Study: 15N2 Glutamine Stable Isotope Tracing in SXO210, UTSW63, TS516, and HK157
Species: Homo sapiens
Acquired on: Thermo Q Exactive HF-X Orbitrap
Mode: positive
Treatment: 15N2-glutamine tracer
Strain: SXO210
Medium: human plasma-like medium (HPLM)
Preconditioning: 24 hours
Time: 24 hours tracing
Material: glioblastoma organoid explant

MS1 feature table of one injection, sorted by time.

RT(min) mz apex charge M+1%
10.65 130.049 8.7e4 - -
10.65 148.060 6.4e4 - -
10.65 297.158 6.3e4 - -
10.65 159.076 5.2e4 - -
10.65 400.242 4.8e4 - -
10.65 198.123 4.6e4 - -
10.65 300.468 4.3e4 - -
10.65 157.097 4.0e4 - -
10.65 445.133 3.9e4 - -
10.65 372.103 3.7e4 - -
10.65 199.998 3.7e4 - -
10.65 123.078 3.5e4 - -
10.65 284.868 3.3e4 - -
10.65 206.128 3.2e4 - -
10.67 158.912 2.8e5 - -
10.67 203.149 1.7e5 - -
10.67 315.067 6.4e4 - -
10.67 211.169 5.7e4 - -
10.67 115.094 4.0e4 - -
10.67 103.956 3.3e4 - -
10.69 230.174 3.5e4 - -
10.69 193.158 3.4e4 - -
10.71 124.087 5.1e5 1 7
10.71 212.100 3.0e5 - -
10.71 208.117 5.7e4 - -
10.71 86.071 4.8e4 - -
10.71 118.082 4.2e4 - -
10.71 155.106 3.1e4 - -
10.73 141.065 5.7e4 - -
10.75 212.088 1.4e5 - -
10.75 212.078 3.9e4 - -
10.75 208.990 3.5e4 - -
10.75 290.232 3.3e4 - -
10.77 156.980 5.3e4 - -
10.77 98.071 5.0e4 - -
10.77 212.107 4.8e4 - -
10.77 215.102 3.1e4 - -
10.78 124.087 6.2e5 1 6
10.78 212.100 2.4e5 - -
10.78 102.034 4.8e4 - -
